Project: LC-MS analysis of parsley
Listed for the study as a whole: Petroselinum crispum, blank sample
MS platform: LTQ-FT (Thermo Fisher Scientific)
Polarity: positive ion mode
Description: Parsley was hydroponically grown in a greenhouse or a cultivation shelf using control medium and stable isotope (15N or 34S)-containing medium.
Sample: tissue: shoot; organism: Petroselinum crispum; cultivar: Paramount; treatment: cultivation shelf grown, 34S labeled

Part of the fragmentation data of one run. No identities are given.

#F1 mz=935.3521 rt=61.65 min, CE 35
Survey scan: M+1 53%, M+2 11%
# mz;Relative
271.114;46
433.189;9
519.211;100
651.142;4
669.232;4
687.337;11
914.196;5
916.811;5
917.413;11

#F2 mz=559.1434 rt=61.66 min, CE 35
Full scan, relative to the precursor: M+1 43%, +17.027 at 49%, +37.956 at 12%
# mz;Relative
227.251;11
320.304;10
325.220;12
377.085;16
385.391;12
397.750;11
402.306;9
443.218;23
457.164;8
459.900;9
466.715;10
481.259;10
485.228;12
506.439;16
512.960;9
514.467;25
515.309;36
522.372;8
523.443;38
526.539;9
528.522;11
530.418;32
536.346;18
540.415;91
541.268;100
544.453;9
549.341;20
550.710;23

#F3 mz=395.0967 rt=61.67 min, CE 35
# mz;Relative
119.018;4
146.994;100
165.052;5
291.145;14
377.249;27

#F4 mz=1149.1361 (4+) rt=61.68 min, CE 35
# mz;Relative
623.863;7
687.826;11
706.681;6
714.177;7
770.288;13
771.064;8
820.111;6
826.998;19
855.424;6
867.813;6
876.608;44
877.496;8
911.892;24
926.147;59
961.769;74
1045.379;6
1251.597;11
1335.308;100
1335.996;94
1370.776;37
1371.544;19
1420.292;50
1420.983;22
1470.030;41
1470.676;21
1526.729;20
1609.799;12
1673.705;8

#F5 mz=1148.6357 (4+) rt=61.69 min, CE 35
# mz;Relative
649.534;30
706.008;20
749.490;14
826.938;17
829.563;34
857.149;11
864.393;17
868.752;26
896.123;45
902.854;25
905.197;31
961.671;71
1069.719;19
1102.705;36
1130.882;13
1139.862;19
1196.582;43
1263.798;40
1286.145;29
1334.897;100
1349.807;31
1353.931;12
1370.827;27
1419.665;18
1469.228;40
1470.566;29
1525.893;44
1594.514;16

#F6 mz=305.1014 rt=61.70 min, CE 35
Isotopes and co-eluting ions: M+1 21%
# mz;Relative
203.006;100

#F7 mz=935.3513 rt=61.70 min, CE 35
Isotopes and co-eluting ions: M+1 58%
# mz;Relative
271.144;59
433.250;9
475.269;4
519.233;100
669.383;4
687.214;7
846.528;3
902.628;3
916.648;6
917.399;17

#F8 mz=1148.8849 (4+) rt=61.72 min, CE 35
# mz;Relative
657.518;15
705.814;8
714.089;15
761.834;8
770.566;17
812.051;9
827.082;23
860.585;9
867.787;8
869.601;13
876.827;48
905.006;16
912.263;10
926.121;34
961.587;69
1016.096;9
1130.560;11
1138.280;9
1334.775;59
1335.517;100
1370.343;21
1371.010;72
1410.669;10
1420.239;58
1469.851;52
1526.399;31
1609.893;11
1673.533;8

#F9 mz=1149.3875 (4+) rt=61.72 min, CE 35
# mz;Relative
687.457;6
714.167;6
761.792;6
770.377;11
771.139;7
818.240;4
820.464;8
827.190;19
867.810;6
876.709;27
905.421;6
912.029;11
926.258;26
939.569;4
961.787;38
962.845;10
1335.307;40
1336.037;100
1371.254;47
1372.003;10
1420.381;12
1421.103;43
1469.870;17
1470.726;34
1526.700;13
1527.662;5
1583.556;7
1610.099;8

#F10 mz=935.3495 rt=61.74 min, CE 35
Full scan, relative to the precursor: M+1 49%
# mz;Relative
271.144;51
433.155;8
501.251;4
519.215;100
669.300;9
687.036;5
687.670;7
916.114;6
917.121;17

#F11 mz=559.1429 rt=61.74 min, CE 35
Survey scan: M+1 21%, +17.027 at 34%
# mz;Relative
171.177;11
191.167;16
221.175;15
274.200;11
301.181;11
329.259;12
337.406;15
377.336;21
435.942;19
443.450;10
491.516;13
496.588;10
499.475;21
512.303;52
515.343;26
517.284;16
522.933;15
527.201;17
529.147;16
530.287;10
531.430;11
533.842;14
540.441;66
541.545;100
542.451;19
543.506;19
549.700;61
550.539;10

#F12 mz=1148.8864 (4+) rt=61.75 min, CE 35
# mz;Relative
761.518;5
770.705;9
827.353;16
828.058;5
848.576;5
862.578;8
867.905;13
869.537;7
876.482;16
877.161;7
902.839;5
905.813;6
911.987;8
925.936;15
961.655;44
1098.226;6
1109.871;5
1137.474;5
1335.202;100
1336.093;5
1370.673;21
1371.285;8
1419.723;16
1420.453;33
1470.033;20
1526.475;15
1609.526;16
1673.420;6

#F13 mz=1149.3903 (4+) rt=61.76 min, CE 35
# mz;Relative
687.825;5
770.737;25
818.246;13
820.048;7
827.014;16
827.615;12
876.516;36
877.251;14
904.932;6
912.137;5
917.087;6
918.075;5
926.167;31
927.177;8
953.491;5
961.821;46
1335.373;47
1335.973;100
1337.196;15
1371.160;50
1371.931;15
1420.638;33
1421.456;21
1470.276;31
1471.218;12
1527.011;18
1583.883;6
1609.998;11

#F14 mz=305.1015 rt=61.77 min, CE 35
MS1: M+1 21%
# mz;Relative
202.968;100

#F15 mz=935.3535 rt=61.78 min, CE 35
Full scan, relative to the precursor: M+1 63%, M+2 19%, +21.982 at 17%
# mz;Relative
271.143;54
313.057;6
433.051;6
519.116;100
633.598;4
649.853;3
651.141;5
687.193;12
854.870;3
867.764;4
888.255;3
898.649;4
916.798;8
917.599;11

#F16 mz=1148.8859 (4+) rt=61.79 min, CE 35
# mz;Relative
691.967;9
747.168;10
770.629;30
819.955;9
827.036;32
828.014;15
857.552;14
867.814;12
876.854;15
925.874;28
938.228;10
961.465;56
962.117;16
1140.546;9
1301.366;17
1334.688;51
1335.380;96
1336.035;24
1357.632;10
1370.175;9
1370.788;100
1371.554;14
1419.896;51
1420.683;34
1427.023;13
1470.211;32
1526.595;15
1673.729;9

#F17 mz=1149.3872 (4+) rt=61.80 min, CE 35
# mz;Relative
714.234;9
761.555;5
762.430;4
770.693;27
827.134;20
828.022;6
867.721;6
876.774;40
877.635;8
905.028;10
911.805;6
912.719;11
925.918;12
926.685;20
961.746;50
962.666;17
1335.453;61
1336.135;100
1337.202;7
1370.938;17
1371.606;28
1420.760;59
1421.530;25
1470.276;32
1470.942;14
1526.852;19
1527.793;5
1609.938;7

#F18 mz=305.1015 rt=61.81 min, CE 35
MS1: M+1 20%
# mz;Relative
202.980;100
287.251;3

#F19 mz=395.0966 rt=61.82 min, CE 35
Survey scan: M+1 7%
# mz;Relative
118.993;5
146.932;100
165.068;5
231.078;3
291.116;14
376.745;12
377.426;20

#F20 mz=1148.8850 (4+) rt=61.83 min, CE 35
# mz;Relative
325.076;10
713.993;8
770.571;24
790.648;8
813.012;9
819.821;16
827.122;25
840.288;11
869.998;9
876.686;24
905.219;11
912.348;12
926.068;30
938.996;16
961.529;21
962.147;31
1104.475;8
1130.124;11
1251.879;9
1334.684;12
1335.408;100
1370.826;63
1419.757;12
1420.408;47
1469.797;50
1526.296;40
1609.641;16
1673.378;20

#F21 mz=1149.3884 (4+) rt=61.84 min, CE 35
# mz;Relative
687.472;6
714.092;5
770.406;11
771.185;12
827.251;25
848.736;5
869.484;5
876.703;29
877.594;5
905.125;9
912.105;7
926.272;29
927.026;5
939.310;6
961.835;49
962.617;7
1251.860;5
1334.619;6
1335.717;100
1336.580;34
1358.363;5
1371.245;49
1372.109;12
1421.041;59
1469.635;12
1470.690;29
1526.929;23
1673.678;5

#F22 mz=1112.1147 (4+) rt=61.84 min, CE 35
# mz;Relative
648.567;6
684.383;3
705.004;15
754.475;6
859.503;7
972.516;5
1013.277;32
1069.760;4
1354.669;9
1364.738;16
1408.972;21
1421.334;5
1470.790;4
1486.166;10
1519.441;100
1814.982;4

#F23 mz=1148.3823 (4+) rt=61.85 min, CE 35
# mz;Relative
469.238;17
589.622;20
693.521;9
782.692;23
796.770;13
801.753;17
813.245;28
818.036;8
827.302;16
843.823;18
849.722;16
862.602;27
904.984;98
909.257;10
925.971;25
961.472;34
972.434;16
984.826;16
1095.561;28
1103.636;17
1104.657;10
1183.715;4
1184.511;16
1334.743;100
1369.974;56
1419.943;17
1469.200;28

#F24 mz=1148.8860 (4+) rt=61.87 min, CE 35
# mz;Relative
511.363;11
687.716;14
770.388;22
797.625;9
813.103;10
826.914;12
848.579;10
869.575;14
876.594;53
912.054;15
917.157;13
925.935;22
947.689;10
953.341;17
961.564;40
1048.288;12
1122.132;10
1130.235;9
1334.577;44
1335.356;100
1335.983;24
1370.135;16
1370.946;24
1419.802;28
1420.525;49
1470.064;33
1583.097;15
1610.018;26

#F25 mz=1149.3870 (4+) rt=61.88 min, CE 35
# mz;Relative
687.683;7
770.598;11
771.209;8
812.862;9
827.177;14
868.181;6
876.500;27
877.265;21
905.214;9
911.936;8
925.889;11
926.734;19
939.206;9
952.683;8
961.555;30
962.283;34
1335.239;57
1335.872;100
1336.526;26
1371.197;65
1372.177;12
1420.341;15
1421.117;48
1422.159;7
1470.294;29
1471.167;8
1526.846;14
1610.174;12

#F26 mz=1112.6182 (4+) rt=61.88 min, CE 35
# mz;Relative
535.205;3
639.762;14
648.291;7
691.268;4
695.659;4
696.559;9
705.001;33
741.958;3
810.478;3
860.223;3
1013.437;25
1021.900;7
1093.662;4
1188.981;4
1296.761;3
1364.346;7
1365.229;5
1408.782;13
1414.134;5
1519.329;100
1520.134;9
1576.080;3

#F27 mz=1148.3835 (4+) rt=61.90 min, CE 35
# mz;Relative
462.502;18
484.773;16
524.048;6
544.480;11
652.664;6
680.761;18
695.311;13
816.726;8
838.508;13
871.703;7
905.225;20
917.857;26
925.947;43
930.110;11
985.937;18
995.577;12
1008.215;20
1013.521;7
1018.808;14
1084.603;12
1107.757;5
1129.993;9
1282.041;6
1334.332;100
1369.892;6
1419.599;12
1552.026;21
1609.347;40

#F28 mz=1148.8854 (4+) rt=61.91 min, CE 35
# mz;Relative
734.930;9
761.927;14
770.539;30
818.061;9
826.957;31
827.811;8
862.463;12
867.643;17
869.497;12
876.755;61
905.440;10
912.572;10
925.909;26
926.635;26
961.746;78
1115.814;10
1196.556;11
1334.427;50
1335.295;100
1370.047;32
1370.876;44
1373.896;13
1419.320;24
1420.130;68
1421.615;11
1469.841;26
1526.250;9
1609.500;13

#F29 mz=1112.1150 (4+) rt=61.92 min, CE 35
# mz;Relative
510.357;5
641.051;5
648.498;18
674.014;6
696.284;14
704.865;37
705.843;9
707.893;5
738.383;8
751.185;5
753.667;5
786.698;6
950.730;5
983.575;6
1012.849;20
1013.499;19
1051.030;5
1093.706;8
1182.787;6
1364.240;6
1364.886;14
1408.569;12
1409.175;8
1518.744;68
1519.543;100
1520.234;22
1527.484;7
1576.475;6

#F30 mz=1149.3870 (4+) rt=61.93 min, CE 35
# mz;Relative
687.653;3
714.001;3
761.690;4
770.654;13
826.980;6
827.675;9
876.729;16
905.269;10
912.097;5
926.307;31
927.351;3
939.482;4
952.630;3
961.537;24
962.271;22
1335.047;11
1335.902;100
1370.773;12
1371.420;20
1372.050;10
1420.704;31
1421.577;6
1470.271;21
1470.933;4
1526.759;11
1609.721;4

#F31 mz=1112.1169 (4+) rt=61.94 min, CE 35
# mz;Relative
583.050;3
591.920;6
648.541;12
696.466;4
704.893;11
705.506;14
1013.673;19
1365.195;8
1408.778;7
1409.896;4
1519.074;3
1519.915;100
1520.937;7
1576.633;4

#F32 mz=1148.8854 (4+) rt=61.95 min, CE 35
# mz;Relative
525.378;10
686.324;23
756.579;16
820.019;17
827.326;11
839.526;10
854.286;15
857.012;9
861.663;15
869.972;11
876.427;62
905.169;31
914.283;14
926.054;16
938.735;13
947.798;11
954.115;9
955.917;16
961.683;31
997.670;9
1334.727;57
1335.544;100
1370.856;41
1419.757;27
1420.637;35
1469.801;17
1526.277;12
1541.163;10

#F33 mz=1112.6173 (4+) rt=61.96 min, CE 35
# mz;Relative
386.172;7
522.143;5
634.697;8
648.304;28
674.079;12
687.661;10
705.354;17
755.711;6
828.370;5
990.004;10
1000.262;6
1012.653;15
1014.067;5
1023.927;5
1050.828;8
1055.167;10
1070.634;12
1073.435;11
1188.671;5
1224.119;14
1296.046;5
1363.994;7
1380.648;6
1408.641;10
1518.953;76
1519.611;100
1520.530;15
1576.082;15

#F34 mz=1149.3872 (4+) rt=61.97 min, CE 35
# mz;Relative
770.520;12
771.284;6
818.560;6
820.242;9
827.185;28
867.943;6
869.728;6
876.712;50
905.024;7
911.987;8
926.264;41
939.520;9
952.672;6
961.758;62
962.895;7
1335.185;54
1335.863;100
1336.566;35
1371.072;51
1372.035;15
1420.738;60
1421.519;11
1469.829;9
1470.513;31
1526.609;13
1527.241;12
1583.237;6
1609.742;7

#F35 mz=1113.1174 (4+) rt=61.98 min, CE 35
# mz;Relative
639.795;4
648.564;14
696.233;3
705.070;28
1013.699;19
1365.066;11
1365.840;4
1408.698;4
1409.734;5
1519.214;8
1520.006;100
1520.968;10
1576.440;7

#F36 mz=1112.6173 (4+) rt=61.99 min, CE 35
# mz;Relative
525.040;7
592.145;5
639.693;4
648.546;6
660.534;3
691.349;4
704.862;20
713.379;4
870.654;3
885.235;3
988.955;13
995.923;4
1013.424;30
1035.640;3
1045.204;3
1069.729;6
1094.745;6
1095.620;5
1295.860;6
1364.271;7
1367.021;3
1378.492;7
1408.741;6
1409.571;7
1518.943;42
1519.574;100
1520.252;14
1575.498;7

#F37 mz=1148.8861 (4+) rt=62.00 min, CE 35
# mz;Relative
678.371;15
714.036;11
768.232;9
770.450;35
817.992;13
826.934;29
876.706;11
890.609;8
903.667;7
905.146;11
906.092;14
926.264;22
953.607;19
961.731;51
1130.148;9
1334.686;100
1335.517;92
1357.739;12
1369.800;20
1370.931;29
1371.911;26
1419.849;10
1420.802;23
1469.514;27
1470.623;9
1526.465;9
1583.085;18
1609.326;15

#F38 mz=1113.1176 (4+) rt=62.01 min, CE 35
# mz;Relative
535.323;4
583.075;8
591.774;4
592.824;3
648.547;26
704.878;31
705.591;15
859.431;7
1013.857;35
1051.441;11
1096.040;4
1182.897;4
1295.796;5
1365.296;21
1366.013;12
1408.931;16
1410.017;9
1414.701;6
1415.647;4
1471.637;5
1486.616;4
1487.799;4
1519.357;38
1519.980;100
1520.612;82
1521.424;6
1576.308;14
1577.247;5

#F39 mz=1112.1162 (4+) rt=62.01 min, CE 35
# mz;Relative
410.160;5
568.953;14
704.945;29
824.977;14
835.456;14
941.734;15
947.180;7
951.687;15
954.107;20
959.008;7
991.353;7
1017.034;24
1039.659;19
1065.309;21
1067.199;22
1068.722;15
1079.551;9
1094.784;4
1518.464;100
1519.101;4

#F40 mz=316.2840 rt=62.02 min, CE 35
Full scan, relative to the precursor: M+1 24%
# mz;Relative
280.296;49
288.226;8
298.174;100

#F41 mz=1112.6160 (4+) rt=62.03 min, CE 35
# mz;Relative
504.416;9
585.650;13
648.452;9
649.139;10
681.878;22
690.869;9
704.907;19
713.392;10
738.303;14
754.277;16
764.707;12
788.022;13
859.430;9
864.826;9
1013.242;30
1068.454;14
1076.322;19
1316.062;12
1344.551;16
1354.207;16
1364.665;11
1368.483;9
1408.884;37
1470.356;31
1518.536;82
1519.196;100
1520.152;80
1631.317;27

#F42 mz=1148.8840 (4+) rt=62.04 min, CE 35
# mz;Relative
540.713;12
678.678;11
771.007;13
800.369;9
818.208;10
827.050;21
847.442;9
861.519;9
876.537;35
905.176;33
926.032;13
926.699;13
961.366;13
995.813;9
1060.315;10
1094.448;9
1326.566;8
1334.582;100
1335.549;77
1336.502;15
1369.817;31
1370.661;47
1419.412;36
1469.751;21
1470.627;15
1526.148;14
1527.818;14
1610.066;9

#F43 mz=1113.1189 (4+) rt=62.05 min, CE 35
# mz;Relative
591.778;6
648.340;7
648.961;7
696.371;6
705.123;23
859.645;3
1013.541;15
1014.258;7
1365.277;17
1408.876;6
1409.929;4
1471.322;3
1519.405;30
1520.206;100
1576.340;3

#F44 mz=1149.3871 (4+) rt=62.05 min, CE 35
# mz;Relative
714.366;8
753.527;6
761.812;7
770.727;24
820.054;9
827.153;27
869.485;7
876.702;34
904.892;9
905.539;9
912.338;17
926.215;40
926.987;11
961.590;41
962.201;28
1335.443;79
1336.110;100
1371.329;51
1372.383;12
1420.329;20
1420.996;42
1421.687;16
1470.197;37
1470.914;14
1526.367;7
1527.090;16
1609.987;9
1673.806;6

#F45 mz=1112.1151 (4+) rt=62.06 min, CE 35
# mz;Relative
519.625;36
552.627;54
569.425;34
704.938;14
813.667;100
819.629;39
845.707;18
904.942;17
1067.219;80
1070.321;16
1075.819;10
1076.827;18
1081.353;87
1093.875;13
1094.947;23
1129.680;22
1262.068;44
1519.057;40
1646.749;28

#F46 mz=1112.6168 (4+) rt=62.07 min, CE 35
# mz;Relative
341.398;7
519.313;11
526.292;19
569.580;20
592.105;12
648.589;15
687.455;9
691.065;17
704.915;50
705.661;12
716.244;6
738.546;12
749.609;10
910.406;9
950.370;9
981.531;7
1013.174;44
1013.834;14
1015.238;7
1093.824;15
1225.868;12
1364.621;31
1365.463;12
1409.049;38
1470.566;11
1518.642;33
1519.303;100
1576.039;13

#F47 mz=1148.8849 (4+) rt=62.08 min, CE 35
# mz;Relative
648.407;20
761.457;10
762.085;20
763.808;19
770.387;60
771.093;12
818.010;12
870.215;16
876.440;51
877.302;19
905.385;12
911.904;11
926.030;41
961.639;23
1057.224;17
1077.550;13
1121.953;13
1130.683;13
1334.561;83
1335.479;100
1369.883;34
1370.790;59
1371.519;23
1419.332;45
1420.717;46
1468.913;40
1526.919;19
1583.784;14

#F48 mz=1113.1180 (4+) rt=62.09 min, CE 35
# mz;Relative
591.707;6
639.657;3
648.266;10
648.895;7
696.102;4
705.126;26
859.840;5
1013.800;16
1051.505;6
1365.260;15
1365.979;6
1408.833;9
1409.899;3
1486.953;4
1519.852;100
1520.605;50
1576.256;5

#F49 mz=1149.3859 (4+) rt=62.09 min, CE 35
# mz;Relative
714.352;4
761.653;3
770.654;11
820.061;5
827.040;8
827.716;7
876.780;20
877.709;4
905.206;11
912.362;7
926.293;24
939.353;5
952.969;4
961.814;33
962.693;7
1334.969;4
1335.967;100
1358.285;4
1371.263;31
1372.039;10
1420.358;13
1421.123;34
1470.351;19
1526.436;5
1527.340;9
1610.514;3

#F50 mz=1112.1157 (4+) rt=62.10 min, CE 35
# mz;Relative
593.176;26
658.135;36
689.358;100
726.317;37
727.684;20
883.528;11
895.694;55
973.688;35
1023.127;54
1067.320;89
1084.037;93
1093.306;81
1114.065;21
1631.669;89

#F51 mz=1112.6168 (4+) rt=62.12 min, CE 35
# mz;Relative
490.998;13
574.753;21
577.982;10
603.732;8
635.505;11
648.658;8
671.575;8
705.040;58
811.320;11
859.405;10
860.065;12
900.592;12
974.945;10
1013.238;10
1051.021;10
1094.828;9
1114.997;13
1260.552;12
1296.906;9
1299.834;7
1363.807;8
1380.215;12
1386.798;10
1471.295;10
1510.514;24
1518.727;93
1519.730;100
1520.630;37
